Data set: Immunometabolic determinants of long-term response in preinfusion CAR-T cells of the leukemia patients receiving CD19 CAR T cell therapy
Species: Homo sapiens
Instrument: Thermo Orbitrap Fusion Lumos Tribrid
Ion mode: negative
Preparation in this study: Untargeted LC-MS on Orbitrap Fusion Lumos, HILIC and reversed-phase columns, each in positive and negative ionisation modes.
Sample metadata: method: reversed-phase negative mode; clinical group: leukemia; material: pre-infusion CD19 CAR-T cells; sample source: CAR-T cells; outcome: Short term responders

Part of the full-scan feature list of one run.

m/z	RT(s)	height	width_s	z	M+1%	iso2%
252.991	518	1.0e5	48	-	-	-
639.029	518	1.0e5	5	-	-	-
623.014	518	1.0e5	7	-	-	-
210.999	518	9.8e4	10	-	-	-
178.291	518	8.8e4	6	-	-	-
603.029	518	8.7e4	18	-	-	-
577.050	518	8.6e4	6	-	-	-
161.046	518	8.6e4	5	-	-	-
609.038	518	8.4e4	3	-	-	-
512.999	518	1.7e5	52	-	-	-
645.038	518	1.1e5	9	-	-	-
665.044	518	1.0e5	6	-	-	-
269.003	518	9.0e4	6	-	-	-
527.052	518	8.3e4	10	-	-	-
194.907	519	1.1e5	21	-	-	-
711.030	519	9.2e4	10	-	-	-
583.021	519	1.2e5	4	-	-	-
268.986	519	7.4e4	4	-	-	-
201.681	520	2.7e5	4	-	-	-
591.029	520	1.6e5	40	-	-	-
621.019	520	1.3e5	10	-	-	-
581.005	520	1.2e5	9	-	-	-
597.057	520	1.1e5	31	-	-	-
627.028	520	1.1e5	5	-	-	-
621.039	520	1.0e5	6	-	-	-
188.998	520	9.7e4	45	-	-	-
818.557	520	8.7e4	4	-	-	-
202.116	521	2.1e5	7	-	-	-
438.984	521	8.0e4	5	-	-	-
127.015	521	6.4e4	5	-	-	-
240.065	522	1.1e5	2	-	-	-
607.022	522	1.2e5	19	-	-	-
683.034	522	9.9e4	14	-	-	-
564.992	522	9.6e4	24	-	-	-
725.045	522	8.6e4	6	-	-	-
565.050	523	1.7e5	43	-	-	-
584.999	523	1.1e5	30	-	-	-
548.999	523	1.1e5	38	-	-	-
625.031	523	9.5e4	11	-	-	-
391.020	523	8.9e4	3	-	-	-
378.984	523	8.4e4	6	-	-	-
605.045	523	8.2e4	11	-	-	-
365.023	523	7.8e4	15	-	-	-
613.051	523	7.3e4	4	-	-	-
395.032	523	6.4e4	3	-	-	-
599.015	523	1.5e5	29	-	-	-
220.985	523	1.1e5	59	-	-	-
311.014	523	9.2e4	44	-	-	-
520.986	523	8.5e4	8	-	-	-
199.852	523	7.9e4	3	-	-	-
544.986	523	7.7e4	6	-	-	-
661.032	524	1.3e5	47	-	-	-
238.995	524	8.0e4	16	-	-	-
202.471	525	3.0e5	4	-	-	-
643.020	525	1.1e5	7	-	-	-
540.993	525	1.1e5	26	-	-	-
663.028	525	9.8e4	15	-	-	-
842.556	525	8.5e4	22	-	-	-
270.982	525	7.9e4	5	-	-	-
613.010	525	7.0e4	3	-	-	-
637.010	525	7.0e4	3	-	-	-
202.048	525	4.3e5	8	-	-	-
551.034	526	2.4e5	47	-	-	-
619.021	526	1.6e5	49	-	-	-
552.992	526	9.4e4	28	-	-	-
659.015	526	8.6e4	5	-	-	-
260.998	526	8.3e4	60	-	-	-
574.996	526	8.0e4	8	-	-	-
588.992	526	7.3e4	7	-	-	-
639.030	526	7.2e4	8	-	-	-
747.567	526	3.1e5	42	-	-	-
178.292	526	2.7e5	5	-	-	-
560.999	526	1.3e5	23	-	-	-
569.005	526	1.1e5	21	-	-	-
665.043	526	1.0e5	24	-	-	-
679.023	526	9.2e4	10	-	-	-
596.998	526	9.1e4	4	-	-	-
254.988	526	7.9e4	6	-	-	-
307.019	526	7.1e4	6	-	-	-
440.980	526	7.1e4	5	-	-	-
366.984	526	6.7e4	7	-	-	-
319.019	526	6.5e4	21	-	-	-
495.046	527	7.9e4	21	-	-	-
571.041	527	8.9e4	18	-	-	-
205.009	527	8.5e4	11	-	-	-
161.046	527	7.9e4	19	-	-	-
496.987	528	8.0e4	31	-	-	-
373.145	528	7.8e4	19	-	-	-
620.998	528	6.4e4	6	-	-	-
605.005	528	1.1e5	36	-	-	-
641.025	528	9.4e4	12	-	-	-
523.041	528	8.5e4	15	-	-	-
429.037	528	8.3e4	23	-	-	-
707.053	528	8.0e4	15	-	-	-
202.035	529	4.3e5	3	-	-	-
595.041	529	1.1e5	4	-	-	-
441.037	529	9.0e4	13	-	-	-
229.010	529	8.9e4	49	-	-	-
553.050	529	7.1e4	7	-	-	-
305.024	529	6.1e4	3	-	-	-
409.029	530	6.9e4	10	-	-	-
327.255	531	2.8e5	3	-	-	-
748.571	531	1.5e5	48	-	-	-
572.999	531	1.1e5	19	-	-	-
201.073	531	9.7e4	5	-	-	-
667.023	531	9.0e4	6	-	-	-
531.047	531	8.5e4	21	-	-	-
851.566	531	7.9e4	18	-	-	-
407.033	531	7.8e4	6	-	-	-
333.017	531	7.8e4	37	-	-	-
116.996	531	7.7e4	5	-	-	-
178.994	531	6.8e4	3	-	-	-
122.025	531	6.6e4	3	-	-	-
133.924	531	6.6e4	3	-	-	-
265.010	531	6.3e4	6	-	-	-
202.042	532	2.1e5	5	-	-	-
129.937	532	1.4e5	80	-	-	-
245.004	532	9.1e4	14	-	-	-
581.005	532	8.6e4	21	-	-	-
131.035	532	8.0e4	59	-	-	-
404.981	532	7.1e4	35	-	-	-
465.036	532	6.1e4	10	-	-	-
372.144	534	2.4e5	70	-	-	-
202.115	534	2.0e5	11	-	-	-
647.053	534	1.0e5	23	-	-	-
271.001	534	9.4e4	41	-	-	-
210.999	534	7.8e4	58	-	-	-
118.924	534	2.1e5	74	-	-	-
571.002	534	7.7e4	31	-	-	-
236.996	534	6.8e4	13	-	-	-
757.050	534	6.4e4	8	-	-	-
202.035	535	2.1e5	5	-	-	-
460.987	535	7.5e4	8	-	-	-
127.015	535	7.1e4	39	-	-	-
593.005	535	7.1e4	10	-	-	-
328.986	535	6.7e4	16	-	-	-
113.927	535	5.8e4	6	-	-	-
649.033	535	6.3e4	5	-	-	-
192.990	535	6.1e4	6	-	-	-
231.006	536	7.2e4	31	-	-	-
129.020	536	6.8e4	50	-	-	-
363.026	536	5.4e4	5	-	-	-
603.008	536	8.0e4	6	-	-	-
392.981	536	6.9e4	5	-	-	-
202.055	537	3.3e5	13	-	-	-
256.847	537	9.5e4	64	-	-	-
229.181	537	9.0e4	3	-	-	-
635.015	537	8.1e4	7	-	-	-
583.020	537	7.7e4	3	-	-	-
185.003	537	7.3e4	7	-	-	-
148.919	537	6.4e4	10	-	-	-
503.035	537	5.5e4	6	-	-	-
202.477	538	2.3e5	4	-	-	-
235.000	538	7.9e4	59	-	-	-
595.041	538	7.8e4	6	-	-	-
679.059	538	6.8e4	13	-	-	-
711.028	538	6.6e4	3	-	-	-
307.019	538	6.6e4	10	-	-	-
409.030	538	6.0e4	5	-	-	-
201.682	539	4.2e5	9	-	-	-
293.004	539	7.1e4	25	-	-	-
116.996	539	5.5e4	5	-	-	-
639.029	539	7.2e4	14	-	-	-
244.985	540	5.8e4	10	-	-	-
663.028	540	7.4e4	6	-	-	-
603.028	540	6.4e4	3	-	-	-
683.034	541	8.6e4	22	-	-	-
254.987	541	8.0e4	20	-	-	-
679.022	541	7.5e4	13	-	-	-
242.988	541	6.8e4	40	-	-	-
589.012	541	6.6e4	6	-	-	-
230.988	541	5.5e4	26	-	-	-
253.010	541	5.2e4	6	-	-	-
819.560	542	6.7e4	26	-	-	-
831.597	542	6.1e4	5	-	-	-
572.998	542	5.7e4	13	-	-	-
270.982	542	5.6e4	8	-	-	-
202.124	543	8.1e4	5	-	-	-
637.011	543	8.7e4	11	-	-	-
391.020	543	6.9e4	25	-	-	-
460.987	543	6.7e4	3	-	-	-
265.010	543	6.3e4	48	-	-	-
375.026	543	5.7e4	4	-	-	-
725.044	544	1.1e5	6	-	-	-
693.038	544	1.0e5	21	-	-	-
568.363	544	7.3e4	10	-	-	-
631.021	544	6.0e4	5	-	-	-
289.011	544	7.5e4	15	-	-	-
575.054	544	5.6e4	10	-	-	-
202.056	545	4.0e5	3	-	-	-
161.046	546	6.9e4	43	-	-	-
493.050	546	5.1e4	17	-	-	-
202.050	546	4.0e5	4	-	-	-
202.001	546	2.6e5	2	-	-	-
202.039	546	2.5e5	5	-	-	-
202.121	546	1.5e5	7	-	-	-
202.132	546	1.3e5	6	-	-	-
205.009	546	7.9e4	58	-	-	-
365.023	546	7.5e4	22	-	-	-
523.041	546	7.1e4	7	-	-	-
715.039	546	6.6e4	17	-	-	-
541.271	546	6.1e4	7	-	-	-
173.004	546	5.8e4	7	-	-	-
198.984	546	5.8e4	5	-	-	-
595.002	547	6.9e4	6	-	-	-
818.557	547	1.5e5	27	-	-	-
808.286	547	1.2e5	6	-	-	-
555.028	547	7.1e4	3	-	-	-
499.041	547	5.8e4	21	-	-	-
559.041	547	5.4e4	12	-	-	-
521.044	547	5.1e4	7	-	-	-
571.041	548	6.1e4	4	-	-	-
435.959	548	5.8e4	5	-	-	-
223.020	548	5.5e4	8	-	-	-
178.291	549	8.7e4	5	-	-	-
607.022	549	5.7e4	15	-	-	-
245.004	550	5.2e4	5	-	-	-
236.996	550	5.7e4	16	-	-	-
202.042	553	2.1e5	7	-	-	-
808.313	553	1.7e5	5	-	-	-
202.475	554	4.1e5	3	-	-	-
707.052	554	5.7e4	3	-	-	-
274.145	554	5.7e4	6	-	-	-
409.030	554	5.7e4	19	-	-	-
603.010	554	5.5e4	5	-	-	-
299.260	555	8.2e4	7	-	-	-
245.004	555	7.5e4	60	-	-	-
621.039	555	5.7e4	9	-	-	-
270.982	555	5.3e4	31	-	-	-
202.050	557	2.9e5	7	-	-	-
202.045	557	2.0e5	3	-	-	-
116.932	558	5.1e4	6	-	-	-
243.197	558	6.6e4	2	-	-	-
202.474	560	3.9e5	9	-	-	-
661.032	560	7.4e4	12	-	-	-
319.020	560	6.7e4	31	-	-	-
830.593	560	5.9e4	7	-	-	-
244.985	560	5.3e4	11	-	-	-
579.008	560	5.2e4	13	-	-	-
202.052	561	2.3e5	5	-	-	-
202.112	561	2.1e5	5	-	-	-
202.000	561	1.3e5	5	-	-	-
202.249	561	6.9e4	8	-	-	-
201.682	562	1.8e5	11	-	-	-
249.150	562	1.1e5	3	-	-	-
264.161	562	3.4e5	11	1	18	-
560.999	562	6.7e4	10	-	-	-
693.038	562	6.4e4	5	-	-	-
599.036	562	6.2e4	7	-	-	-
369.036	562	6.1e4	6	-	-	-
460.987	562	5.4e4	12	-	-	-
540.993	562	5.4e4	22	-	-	-
609.018	562	5.2e4	15	-	-	-
683.034	562	5.2e4	7	-	-	-
469.782	563	1.1e5	74	-	-	-
202.032	564	1.9e5	3	-	-	-
367.198	564	5.7e4	35	-	-	-
202.992	564	5.5e4	25	-	-	-
711.027	564	5.1e4	4	-	-	-
202.055	566	3.5e5	3	-	-	-
224.998	567	6.0e4	4	-	-	-
392.981	567	5.9e4	20	-	-	-
559.002	567	5.2e4	6	-	-	-
309.146	568	7.9e4	5	-	-	-
202.045	570	4.0e5	6	-	-	-
201.686	570	3.8e5	6	-	-	-
202.102	570	3.3e5	6	-	-	-
202.109	570	2.4e5	5	-	-	-
808.313	570	2.2e5	13	-	-	-
202.106	571	2.4e5	5	-	-	-
202.119	571	8.9e4	5	-	-	-
178.292	571	7.9e4	5	-	-	-
164.997	571	5.5e4	40	-	-	-
202.025	572	9.4e4	7	-	-	-
201.683	573	1.9e5	5	-	-	-
202.000	573	1.3e5	12	-	-	-
201.907	573	6.9e4	7	-	-	-
827.565	573	5.1e4	5	-	-	-
184.917	574	6.7e4	72	-	-	-
216.854	575	4.3e5	47	1	23	-
679.023	575	5.7e4	17	-	-	-
202.475	577	2.7e5	4	-	-	-
201.908	577	6.2e4	7	-	-	-
830.593	579	8.6e4	17	-	-	-
183.992	579	1.5e5	115	-	-	-
743.035	579	5.1e4	6	-	-	-
116.933	580	1.2e5	17	-	-	-
202.099	580	3.2e5	7	-	-	-
271.228	581	7.8e4	2	-	-	-
748.571	581	7.6e4	8	-	-	-
202.048	582	2.0e5	10	-	-	-
202.113	582	1.0e5	14	-	-	-
850.561	582	9.6e4	12	-	-	-
827.566	582	6.8e4	7	-	-	-
423.027	582	5.3e4	14	-	-	-
116.933	583	1.5e5	14	-	-	-
351.121	583	1.1e5	3	-	-	-
343.141	584	2.3e5	3	-	-	-
194.907	584	1.6e5	2	-	-	-
342.983	584	1.0e5	23	-	-	-
547.003	585	5.3e4	13	-	-	-
202.055	586	3.1e5	7	-	-	-
201.681	586	1.3e5	3	-	-	-
202.476	587	2.0e5	8	-	-	-
201.352	587	1.9e5	3	-	-	-
202.810	587	1.8e5	5	-	-	-
202.112	587	1.4e5	5	-	-	-
593.410	588	3.3e5	5	1	44	15
681.298	588	3.0e5	2	-	-	-
747.567	588	1.6e5	5	1	34	-
818.556	588	8.6e4	5	-	-	-
828.575	588	7.1e4	4	-	-	-
526.997	588	6.0e4	18	-	-	-
647.016	588	5.7e4	9	-	-	-
715.040	588	5.6e4	6	-	-	-
615.009	588	5.3e4	20	-	-	-
236.996	588	5.1e4	10	-	-	-
202.473	589	4.0e5	5	-	-	-
201.683	589	3.9e5	4	-	-	-
808.313	589	2.0e5	15	-	-	-
804.577	589	1.3e5	5	1	51	-
166.994	589	1.1e5	116	-	-	-
202.119	589	1.0e5	4	-	-	-
826.562	589	9.7e4	6	1	45	-
369.194	589	7.4e4	5	-	-	-
229.998	589	6.2e4	6	-	-	-
571.041	589	5.7e4	6	-	-	-
463.040	589	5.4e4	3	-	-	-
521.025	589	5.1e4	50	-	-	-
356.980	589	5.1e4	13	-	-	-
489.037	589	5.1e4	9	-	-	-
201.686	589	2.2e5	3	-	-	-
683.033	589	6.5e4	7	-	-	-
506.990	589	6.2e4	7	-	-	-
270.982	589	6.0e4	12	-	-	-
607.022	589	5.3e4	7	-	-	-
202.039	595	1.2e5	5	-	-	-
201.686	598	4.2e5	3	-	-	-
202.106	598	3.9e5	3	-	-	-
202.476	598	3.3e5	4	3	48	-
201.072	598	1.6e5	3	-	-	-
116.933	598	9.4e4	26	-	-	-
528.993	598	7.8e4	2	-	-	-
233.005	598	7.4e4	71	-	-	-
525.000	598	7.3e4	8	-	-	-
557.006	598	6.8e4	4	-	-	-
581.006	598	5.7e4	7	-	-	-
484.987	598	5.6e4	9	-	-	-
483.028	598	5.5e4	41	-	-	-
455.034	598	5.3e4	6	-	-	-
599.036	598	5.1e4	3	-	-	-
202.103	598	2.9e5	2	-	-	-
808.313	598	2.1e5	3	-	-	-
201.352	598	1.6e5	7	-	-	-
208.984	598	6.2e4	23	-	-	-
518.990	598	5.5e4	12	-	-	-
547.003	598	5.1e4	11	-	-	-
474.287	600	1.0e5	5	-	-	-
850.562	600	6.8e4	7	-	-	-
665.042	600	5.5e4	9	-	-	-
573.019	600	5.4e4	16	-	-	-
679.022	600	5.2e4	10	-	-	-
594.413	601	1.8e5	6	1	32	-
427.235	601	1.5e5	4	-	-	-
202.051	602	1.2e5	5	-	-	-
206.987	604	5.9e4	102	-	-	-
116.933	605	8.6e4	24	-	-	-
310.978	605	7.7e4	11	-	-	-
197.809	606	9.2e4	27	-	-	-
202.473	608	3.2e5	4	-	-	-
808.286	608	1.1e5	30	-	-	-
202.109	608	9.9e4	5	-	-	-
202.113	608	9.3e4	17	-	-	-
202.115	608	8.0e4	3	-	-	-
438.984	608	5.7e4	12	-	-	-
200.861	610	2.0e5	36	-	-	-
312.837	610	1.5e5	22	1	27	-
229.901	610	7.1e4	19	-	-	-
212.911	612	6.3e4	22	-	-	-
142.929	614	3.1e5	42	-	-	-
128.929	614	2.3e5	53	-	-	-
130.929	614	1.5e5	49	-	-	-
747.567	614	8.9e4	4	-	-	-
255.027	614	6.2e4	89	-	-	-
133.924	614	4.1e5	52	-	-	-
118.927	614	3.5e5	72	-	-	-
113.926	614	3.0e5	41	-	-	-
102.932	614	2.5e5	46	-	-	-
529.031	614	1.2e5	21	-	-	-
223.020	614	8.9e4	55	-	-	-
337.030	614	7.3e4	52	-	-	-
159.008	614	5.7e4	28	-	-	-
284.053	614	5.5e4	10	-	-	-
119.924	614	5.3e4	4	-	-	-
173.046	614	5.2e4	3	-	-	-
135.895	615	2.9e5	8	-	-	-
593.045	615	7.3e4	15	-	-	-
679.022	615	6.6e4	9	-	-	-
344.981	615	6.1e4	12	-	-	-
555.029	615	5.6e4	5	-	-	-
